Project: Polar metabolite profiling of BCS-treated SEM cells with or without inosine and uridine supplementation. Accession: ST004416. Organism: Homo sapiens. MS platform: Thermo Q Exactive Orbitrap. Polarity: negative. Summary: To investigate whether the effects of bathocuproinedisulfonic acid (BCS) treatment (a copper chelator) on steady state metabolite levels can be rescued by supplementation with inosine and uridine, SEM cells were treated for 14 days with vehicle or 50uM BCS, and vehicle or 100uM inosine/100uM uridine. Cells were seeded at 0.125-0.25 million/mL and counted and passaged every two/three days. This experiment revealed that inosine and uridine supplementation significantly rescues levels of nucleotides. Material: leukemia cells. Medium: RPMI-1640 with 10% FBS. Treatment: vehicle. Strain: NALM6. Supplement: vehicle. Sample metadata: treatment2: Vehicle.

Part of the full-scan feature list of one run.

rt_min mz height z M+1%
9.79 125.026 2.7e5 - -
9.79 396.971 2.5e5 - -
9.79 203.001 2.1e5 - -
9.79 221.031 2.1e5 - -
9.79 308.992 1.9e5 - -
9.79 247.027 1.8e5 - -
9.79 261.042 1.2e5 - -
9.79 179.061 9.3e4 - -
9.79 82.030 8.7e4 - -
9.79 361.039 8.3e4 - -
9.79 187.099 6.9e4 - -
9.81 350.042 1.4e6 - -
9.81 317.032 1.3e6 1 14
9.81 159.012 3.8e5 - -
9.81 289.037 1.8e5 - -
9.81 387.042 1.8e5 - -
9.81 382.550 1.5e5 - -
9.81 235.046 1.5e5 - -
9.83 348.026 1.6e6 - -
9.83 332.031 1.5e6 - -
9.83 376.021 1.5e6 - -
9.83 318.015 1.0e6 - -
9.83 274.025 7.2e5 - -
9.83 78.959 4.3e5 - -
9.83 360.026 3.8e5 - -
9.83 106.024 2.8e5 - -
9.83 141.021 2.5e5 - -
9.83 324.065 2.1e5 - -
9.83 198.987 2.1e5 - -
9.83 410.987 1.9e5 - -
9.83 279.072 1.7e5 - -
9.83 465.069 1.6e5 - -
9.83 201.039 1.4e5 - -
9.83 189.005 1.3e5 - -
9.83 221.067 1.3e5 - -
9.83 181.027 1.3e5 - -
9.83 129.040 1.2e5 - -
9.83 107.025 8.2e4 - -
9.83 229.959 6.2e4 - -
9.85 361.022 1.6e6 1 12
9.85 363.002 1.4e6 1 13
9.85 161.047 8.3e5 1 10
9.85 305.032 6.5e5 - -
9.85 578.960 5.3e5 - -
9.85 362.005 3.9e5 - -
9.85 133.020 3.5e5 - -
9.85 174.014 3.4e5 - -
9.85 277.037 2.6e5 - -
9.85 133.022 2.1e5 - -
9.85 483.080 1.8e5 - -
9.85 463.073 1.8e5 - -
9.85 239.078 1.7e5 - -
9.85 132.976 1.7e5 - -
9.85 347.002 1.6e5 - -
9.85 308.981 1.5e5 - -
9.85 421.042 1.2e5 - -
9.85 260.993 9.1e4 - -
9.85 158.015 8.6e4 - -
9.85 129.057 8.4e4 - -
9.85 479.048 7.9e4 - -
9.85 188.021 7.7e4 - -
9.85 439.053 7.6e4 - -
9.86 521.058 3.3e5 - -
9.86 321.027 3.1e5 - -
9.86 315.017 2.5e5 - -
9.86 481.064 1.9e5 - -
9.86 451.052 1.9e5 - -
9.86 304.036 1.9e5 - -
9.86 279.036 1.9e5 - -
9.86 463.053 1.8e5 - -
9.86 187.026 1.7e5 - -
9.86 579.102 1.5e5 - -
9.86 377.072 1.4e5 - -
9.86 131.017 1.4e5 - -
9.86 229.036 1.2e5 - -
9.86 368.966 1.2e5 - -
9.86 394.991 1.0e5 - -
9.86 231.015 9.5e4 - -
9.86 397.080 8.7e4 - -
9.88 373.022 3.2e5 - -
9.88 359.006 2.6e5 - -
9.88 295.885 2.5e5 - -
9.88 564.963 1.9e5 - -
9.88 236.988 1.7e5 - -
9.88 507.043 1.4e5 - -
9.88 391.088 1.1e5 - -
9.88 199.025 1.0e5 - -
9.88 491.048 1.0e5 - -
9.88 215.033 8.9e4 - -
9.88 287.041 7.9e4 - -
9.88 201.982 6.7e4 - -
9.90 539.069 4.1e5 - -
9.90 307.031 2.2e5 - -
9.90 259.046 2.0e5 - -
9.90 511.074 1.6e5 - -
9.90 202.036 1.0e5 - -
9.90 417.067 8.0e4 - -
9.90 144.031 6.7e4 - -
9.92 303.036 7.4e5 - -
9.92 461.057 3.4e5 - -
9.92 467.085 3.1e5 - -
9.92 165.021 2.4e5 - -
9.92 297.883 2.1e5 - -
9.92 477.068 1.7e5 - -
9.92 289.033 1.5e5 - -
9.92 203.068 1.4e5 - -
9.92 198.005 1.2e5 - -
9.92 381.031 1.1e5 - -
9.92 461.040 8.2e4 - -
9.94 321.046 1.2e6 1 13
9.94 389.017 8.0e5 - -
9.94 537.053 6.0e5 - -
9.94 409.031 2.5e5 - -
9.94 480.982 2.5e5 - -
9.94 388.021 1.9e5 - -
9.94 536.056 1.6e5 - -
9.94 350.975 1.3e5 - -
9.94 172.002 1.2e5 - -
9.94 458.902 1.1e5 - -
9.94 426.982 1.1e5 - -
9.94 156.003 8.8e4 - -
9.96 257.030 1.8e5 - -
9.96 509.059 1.3e5 - -
9.96 197.010 1.3e5 - -
9.98 249.062 2.8e5 - -
9.98 82.961 9.1e4 - -
10.00 112.005 1.8e5 - -
10.00 171.031 1.6e5 - -
10.02 459.001 7.3e5 - -
10.02 535.038 1.5e5 - -
10.02 229.987 1.0e5 - -
10.04 423.046 1.2e6 - -
10.04 134.990 1.2e6 - -
10.04 273.025 4.4e5 - -
10.04 310.988 3.3e5 - -
10.04 452.992 3.2e5 - -
10.04 184.980 1.3e5 - -
10.06 135.074 1.5e6 - -
10.06 422.999 1.5e6 - -
10.06 426.031 9.2e5 - -
10.06 217.036 5.8e5 - -
10.06 423.259 4.6e5 - -
10.06 185.010 1.9e5 - -
10.06 332.063 1.8e5 - -
10.08 88.988 1.7e6 - -
10.08 422.993 1.6e6 - -
10.08 228.997 1.5e6 - -
10.08 307.048 1.1e6 - -
10.08 135.024 1.1e6 - -
10.08 135.022 6.2e5 - -
10.08 135.041 5.1e5 - -
10.08 421.996 3.9e5 - -
10.08 207.093 2.8e5 - -
10.08 101.005 2.5e5 - -
10.08 795.055 2.2e5 - -
10.08 453.995 2.1e5 - -
10.08 74.000 1.5e5 - -
10.08 86.001 1.4e5 - -
10.10 647.006 1.3e6 - -
10.10 157.013 9.0e5 - -
10.10 72.993 8.4e5 - -
10.10 71.014 5.2e5 - -
10.10 101.003 2.1e5 - -
10.12 438.982 1.6e6 1 13
10.12 279.052 1.2e6 1 12
10.12 105.758 5.2e5 - -
10.12 422.790 5.1e5 - -
10.12 261.025 5.0e5 - -
10.12 282.020 5.0e5 - -
10.12 195.052 3.9e5 - -
10.12 426.937 2.2e5 - -
10.12 713.504 2.1e5 - -
10.12 393.982 1.6e5 - -
10.12 213.041 1.4e5 - -
10.14 534.970 1.1e6 1 22
10.14 218.024 3.1e5 - -
10.14 437.006 2.5e5 - -
10.16 207.006 5.4e5 - -
10.16 648.009 4.6e5 - -
10.16 602.987 4.5e5 - -
10.16 135.043 4.3e5 - -
10.16 88.986 3.7e5 - -
10.16 140.036 2.7e5 - -
10.16 207.095 2.3e5 - -
10.16 85.004 1.5e5 - -
10.16 169.015 1.5e5 - -
10.18 483.043 2.8e5 - -
10.18 744.085 1.4e5 - -
10.19 134.990 1.1e6 - -
10.19 457.996 6.8e5 - -
10.19 311.062 4.5e5 - -
10.19 392.903 3.9e5 - -
10.19 306.051 3.8e5 - -
10.19 135.016 3.3e5 - -
10.19 210.023 1.8e5 - -
10.19 105.509 1.4e5 - -
10.21 135.072 1.1e6 - -
10.21 367.486 7.8e5 2 31
10.21 423.061 6.7e5 - -
10.21 424.055 5.0e5 - -
